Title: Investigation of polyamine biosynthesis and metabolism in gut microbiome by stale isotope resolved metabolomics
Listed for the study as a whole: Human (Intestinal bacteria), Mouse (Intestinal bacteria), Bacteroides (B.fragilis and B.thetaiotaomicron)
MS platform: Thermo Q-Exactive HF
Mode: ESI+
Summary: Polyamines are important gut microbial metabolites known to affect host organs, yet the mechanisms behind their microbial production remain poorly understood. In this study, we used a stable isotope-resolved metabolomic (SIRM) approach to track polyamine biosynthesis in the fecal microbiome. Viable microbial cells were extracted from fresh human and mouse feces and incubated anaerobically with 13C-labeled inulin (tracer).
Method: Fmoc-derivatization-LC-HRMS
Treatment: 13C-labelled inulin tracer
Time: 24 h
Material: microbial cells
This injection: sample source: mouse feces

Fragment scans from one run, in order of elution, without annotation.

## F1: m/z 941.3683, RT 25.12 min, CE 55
81.0494 = 78; 194.9514 = 79
257.9760 = 89; 355.1338 = 99
374.4298 = 99; 915.3673 = 100

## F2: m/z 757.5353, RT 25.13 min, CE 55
54.9127 = 59; 124.0768 = 89
294.0750 = 100; 465.5275 = 83
619.0291 = 89

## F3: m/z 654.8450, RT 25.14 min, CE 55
227.9651 = 100; 358.2738 = 90
381.4046 = 76; 396.3348 = 78
409.0476 = 85; 411.2691 = 78

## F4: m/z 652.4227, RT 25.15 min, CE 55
329.9980 = 95; 331.7592 = 91
379.0769 = 97; 523.3101 = 100
610.9155 = 100

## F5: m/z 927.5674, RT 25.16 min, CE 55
72.9767 = 87; 149.9951 = 76
182.1740 = 83; 217.0789 = 84
253.1861 = 82; 420.4709 = 86
504.1382 = 100; 729.2708 = 89
811.3577 = 87

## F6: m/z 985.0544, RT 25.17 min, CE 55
85.0925 = 78; 307.1093 = 84
505.8785 = 100; 790.9932 = 100

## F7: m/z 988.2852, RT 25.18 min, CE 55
228.9818 = 80; 296.1699 = 87
387.8921 = 96; 896.6528 = 100

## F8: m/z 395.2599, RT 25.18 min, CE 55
82.7564 = 88; 96.3822 = 86
98.7397 = 80; 190.0142 = 100
222.7112 = 90; 229.2089 = 83

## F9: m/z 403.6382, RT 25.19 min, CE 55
51.9323 = 76; 52.0964 = 75
69.3258 = 100; 77.3794 = 81
82.8277 = 84; 88.6868 = 99
127.3604 = 91; 253.5218 = 90
337.1654 = 87

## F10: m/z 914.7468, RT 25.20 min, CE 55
84.9517 = 88; 113.8667 = 74
207.9129 = 82; 471.9249 = 80
549.5109 = 100; 684.8606 = 84
783.8049 = 86

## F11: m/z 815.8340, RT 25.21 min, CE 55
57.7672 = 81; 61.7697 = 80
66.1705 = 81; 81.4845 = 85
83.4035 = 91; 84.9032 = 89
89.5852 = 98; 195.2826 = 89
223.5893 = 100; 361.4318 = 95

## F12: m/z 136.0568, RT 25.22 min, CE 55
84.0036 = 72; 89.0869 = 81
127.8511 = 62; 133.8279 = 100

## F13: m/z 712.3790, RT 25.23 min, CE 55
55.4657 = 66; 59.2960 = 65
205.6636 = 100; 210.6245 = 83

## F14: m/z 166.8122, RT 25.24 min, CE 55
60.0519 = 83; 112.9649 = 100
135.8580 = 94; 137.1209 = 96

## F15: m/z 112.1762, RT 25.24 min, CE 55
57.5908 = 97; 61.3450 = 88
61.5747 = 100; 71.8303 = 88
79.3823 = 99; 101.2230 = 98

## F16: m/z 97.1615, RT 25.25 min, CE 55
60.6448 = 100; 74.9339 = 89
76.3017 = 86; 93.9545 = 90

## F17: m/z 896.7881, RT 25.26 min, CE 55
97.1240 = 80; 187.9729 = 100
260.1154 = 89; 286.8199 = 83

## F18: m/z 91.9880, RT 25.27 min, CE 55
80.0804 = 92; 87.6404 = 100

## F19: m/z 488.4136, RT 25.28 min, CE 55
50.6952 = 53; 53.3966 = 69
63.6767 = 61; 78.6310 = 84
80.9969 = 72; 89.8863 = 88
104.7994 = 100; 120.5875 = 80
168.5983 = 95; 213.5462 = 90
272.8818 = 86

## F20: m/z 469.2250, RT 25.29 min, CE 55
54.1495 = 78; 100.6739 = 93
151.9984 = 100

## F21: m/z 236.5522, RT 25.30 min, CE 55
50.6247 = 62; 53.1368 = 68
59.5075 = 67; 60.6630 = 91
62.2789 = 73; 78.8767 = 78
82.5674 = 79; 92.9903 = 100
142.3164 = 88; 166.4819 = 78
212.9711 = 84

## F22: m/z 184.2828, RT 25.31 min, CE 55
68.3642 = 74; 76.6290 = 88
79.8984 = 73; 80.3255 = 74
92.9823 = 82; 120.3621 = 76
152.9634 = 100

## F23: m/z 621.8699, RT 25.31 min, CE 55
155.1646 = 83; 382.2964 = 89
469.2853 = 99; 590.2025 = 100

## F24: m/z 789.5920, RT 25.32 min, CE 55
119.0564 = 70; 156.8069 = 78
173.9595 = 80; 449.0308 = 81
538.3063 = 100; 644.9707 = 91
655.0067 = 83; 787.4634 = 97

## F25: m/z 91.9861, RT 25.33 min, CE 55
55.5313 = 82; 60.8548 = 94
61.3458 = 100; 76.5183 = 83

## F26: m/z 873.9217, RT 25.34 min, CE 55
74.2277 = 67; 80.5815 = 87
107.7843 = 77; 197.4321 = 85
265.1823 = 81; 514.2613 = 90
742.6562 = 100

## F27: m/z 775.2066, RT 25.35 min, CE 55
58.0487 = 76; 122.9270 = 96
248.1675 = 100; 577.5191 = 95

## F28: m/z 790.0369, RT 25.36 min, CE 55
61.4669 = 75; 63.2456 = 73
86.7276 = 73; 118.3212 = 90
268.9511 = 98; 282.5104 = 83
348.2706 = 97; 468.3793 = 100

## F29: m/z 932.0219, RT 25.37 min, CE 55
68.6018 = 85; 69.2492 = 72
70.3482 = 78; 72.1464 = 85
88.6275 = 80; 95.7017 = 76
421.2849 = 97; 806.9344 = 100

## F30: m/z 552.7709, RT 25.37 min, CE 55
71.4402 = 83; 73.2435 = 77
83.5475 = 84; 93.4658 = 86
125.6801 = 88; 140.5227 = 87
143.5412 = 97; 229.4699 = 100
385.4920 = 92; 464.2132 = 97

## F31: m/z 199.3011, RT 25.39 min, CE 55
50.1858 = 69; 53.5429 = 79
111.1280 = 97; 117.5765 = 100

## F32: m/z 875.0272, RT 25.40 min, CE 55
61.6806 = 87; 82.7308 = 79
92.3665 = 88; 130.7177 = 100
149.5244 = 79; 207.0198 = 88
250.6266 = 88; 289.5641 = 91
334.9664 = 100

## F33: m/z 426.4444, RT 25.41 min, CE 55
113.0478 = 97; 154.0689 = 100
184.9722 = 87; 330.0785 = 86
376.3957 = 95

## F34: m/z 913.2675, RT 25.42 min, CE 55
87.8961 = 86; 91.1294 = 80
142.1828 = 96; 619.6428 = 100

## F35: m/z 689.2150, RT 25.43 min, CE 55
59.6741 = 73; 61.3992 = 77
66.9206 = 76; 112.9840 = 84
365.1273 = 100

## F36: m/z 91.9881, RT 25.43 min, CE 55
53.4478 = 75; 55.5452 = 80
62.3474 = 78; 67.6984 = 79
68.0075 = 86; 71.4068 = 88
75.3827 = 79; 77.1169 = 100
88.4743 = 96; 90.1898 = 87

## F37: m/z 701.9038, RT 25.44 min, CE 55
142.0647 = 100; 160.9574 = 88
280.8058 = 99; 351.3922 = 92

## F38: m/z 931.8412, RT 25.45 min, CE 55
95.9332 = 100; 211.1888 = 88
328.8781 = 99; 373.4416 = 99
380.0583 = 96

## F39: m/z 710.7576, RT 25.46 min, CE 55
63.1491 = 86; 79.2487 = 83
107.0156 = 92; 240.1649 = 89
549.3436 = 100

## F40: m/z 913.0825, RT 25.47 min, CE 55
95.1007 = 65; 110.9047 = 69
259.2617 = 70; 410.0154 = 95
428.3087 = 100; 778.2467 = 96

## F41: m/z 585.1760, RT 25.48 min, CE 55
58.7358 = 76; 88.1775 = 85
113.1782 = 100; 126.5812 = 80
135.7080 = 82; 160.3608 = 91
234.2491 = 92; 250.3780 = 86

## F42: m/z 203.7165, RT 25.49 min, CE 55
73.9514 = 82; 80.9906 = 90
101.0600 = 100; 112.9752 = 88
116.8766 = 87; 158.1037 = 95

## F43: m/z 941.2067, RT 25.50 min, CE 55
95.6348 = 80; 97.1938 = 68
101.2705 = 78; 125.3739 = 85
210.6980 = 89; 362.1948 = 76
557.0541 = 85; 638.7500 = 100

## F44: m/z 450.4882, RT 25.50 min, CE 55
79.1886 = 82; 79.3593 = 73
82.2490 = 76; 86.3612 = 80
153.6073 = 100; 157.3847 = 90
294.3707 = 97

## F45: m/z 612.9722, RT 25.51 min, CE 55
60.6491 = 76; 97.1594 = 74
147.7028 = 75; 172.7680 = 100
302.4256 = 90

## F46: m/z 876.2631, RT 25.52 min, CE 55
84.1190 = 78; 164.9949 = 81
267.9497 = 100; 445.3356 = 88
525.1297 = 86

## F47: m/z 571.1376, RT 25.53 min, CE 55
70.3226 = 71; 77.1879 = 85
81.4564 = 71; 85.2887 = 67
142.0799 = 77; 343.8091 = 79
497.4330 = 100

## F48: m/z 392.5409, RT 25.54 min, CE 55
61.9504 = 96; 74.0075 = 85
245.7346 = 100; 295.0129 = 96
359.3615 = 92

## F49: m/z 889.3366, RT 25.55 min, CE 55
127.9787 = 76; 347.7489 = 91
372.2797 = 88; 597.5329 = 100
642.0927 = 90; 785.9116 = 87

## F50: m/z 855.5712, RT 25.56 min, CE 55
93.8622 = 70; 117.9915 = 65
128.9801 = 59; 153.1243 = 59
332.8786 = 70; 356.1412 = 70
398.4668 = 68; 448.2369 = 68
461.7502 = 73; 598.1815 = 100

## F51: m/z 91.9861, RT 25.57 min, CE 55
55.6366 = 80; 64.8711 = 79
80.4591 = 100; 84.2451 = 91
87.7149 = 97; 87.7449 = 83
88.7233 = 82

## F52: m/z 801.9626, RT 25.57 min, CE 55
59.9346 = 92; 70.9527 = 78
84.9410 = 92; 84.9542 = 87
85.0460 = 92; 429.9083 = 100

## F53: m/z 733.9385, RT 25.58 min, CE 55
230.2135 = 97; 388.2259 = 100
715.5778 = 96; 722.0025 = 94

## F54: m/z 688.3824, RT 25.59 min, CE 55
112.1088 = 84; 360.2426 = 92
561.8396 = 92; 611.8646 = 100

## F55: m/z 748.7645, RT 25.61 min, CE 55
143.9747 = 77; 149.9328 = 87
197.8309 = 85; 344.6690 = 83
379.2505 = 87; 541.6398 = 100

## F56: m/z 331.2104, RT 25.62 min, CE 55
65.3470 = 62; 65.8295 = 79
80.9396 = 67; 108.9418 = 68
196.4480 = 100

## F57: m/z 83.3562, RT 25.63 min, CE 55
52.9936 = 77; 53.0425 = 66
56.9872 = 71; 57.0483 = 100
59.0004 = 77; 60.0087 = 79
63.0680 = 67; 67.8971 = 87
75.9300 = 80; 77.9113 = 91
78.8955 = 82; 80.9632 = 88

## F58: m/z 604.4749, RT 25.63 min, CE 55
54.0083 = 70; 68.9836 = 74
89.0889 = 100; 93.8997 = 95
107.0008 = 76; 473.5659 = 87

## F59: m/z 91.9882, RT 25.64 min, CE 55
53.9088 = 66; 53.9540 = 59
56.9324 = 75; 57.0882 = 72
57.8934 = 81; 79.9317 = 70
80.0908 = 74; 80.9328 = 71
82.9324 = 71; 84.0689 = 100
86.0815 = 71; 86.0872 = 84

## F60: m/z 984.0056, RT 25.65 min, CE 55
114.1555 = 91; 160.1837 = 85
284.8310 = 86; 294.8247 = 100
422.9086 = 100

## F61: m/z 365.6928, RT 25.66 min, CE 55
51.1106 = 58; 54.4955 = 69
55.3292 = 65; 57.2933 = 100
62.3678 = 81; 62.5266 = 74
67.1736 = 73; 70.4573 = 85
81.5895 = 87; 89.3271 = 84
90.8529 = 81; 92.7497 = 85
101.1631 = 86; 107.2652 = 90

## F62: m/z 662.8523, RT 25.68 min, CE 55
85.8659 = 77; 119.1394 = 81
146.8106 = 84; 162.0937 = 78
241.1007 = 85; 245.1044 = 100
308.7891 = 78; 311.7046 = 74
342.9542 = 95; 454.0415 = 98
595.5008 = 87

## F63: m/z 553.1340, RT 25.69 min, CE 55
153.9905 = 66; 158.8549 = 68
224.8896 = 67; 313.7438 = 68
336.7410 = 77; 340.6663 = 81
457.4037 = 98; 538.6414 = 100

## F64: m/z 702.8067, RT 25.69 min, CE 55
61.9992 = 77; 95.9812 = 74
145.9506 = 97; 496.8089 = 100

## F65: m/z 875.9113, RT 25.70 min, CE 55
74.9834 = 77; 87.9972 = 77
131.0485 = 82; 179.9926 = 76
242.7598 = 81; 381.7996 = 83
444.0038 = 98; 519.2072 = 88
761.3383 = 100

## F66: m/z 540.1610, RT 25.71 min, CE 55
68.8992 = 82; 98.1210 = 88
119.8897 = 100; 390.9738 = 97
433.6515 = 98; 446.8908 = 88

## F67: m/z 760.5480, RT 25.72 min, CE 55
56.7808 = 81; 61.4683 = 86
69.6170 = 85; 76.3106 = 87
114.7709 = 100; 129.1288 = 97
203.2245 = 99

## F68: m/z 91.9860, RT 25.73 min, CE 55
52.5080 = 80; 62.8477 = 82
66.5695 = 100; 81.9379 = 78
85.7818 = 83

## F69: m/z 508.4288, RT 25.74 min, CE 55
58.8467 = 79; 63.0325 = 73
63.7509 = 88; 66.2419 = 73
72.7356 = 87; 73.3846 = 98
82.5299 = 73; 89.6209 = 81
228.1526 = 84; 420.5360 = 86
428.1348 = 100

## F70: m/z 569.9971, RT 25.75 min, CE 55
63.1898 = 71; 79.6809 = 100
81.1214 = 82; 86.3899 = 77
86.5561 = 77; 96.8336 = 76
107.4474 = 77; 109.8012 = 93
184.4606 = 78

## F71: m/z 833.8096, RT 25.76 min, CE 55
59.6441 = 100; 99.9836 = 70
207.2065 = 83; 207.3682 = 79
454.9898 = 87

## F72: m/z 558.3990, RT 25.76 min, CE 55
50.6138 = 70; 57.3390 = 79
67.1131 = 83; 101.5406 = 89
111.8316 = 100; 202.6239 = 96
289.6857 = 94; 317.1024 = 90

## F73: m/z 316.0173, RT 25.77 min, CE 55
54.1500 = 71; 55.3712 = 89
78.2223 = 77; 147.0278 = 87
178.9690 = 100; 234.2569 = 95

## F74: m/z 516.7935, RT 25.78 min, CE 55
144.9989 = 99; 147.1529 = 97
294.0004 = 97; 486.7783 = 100
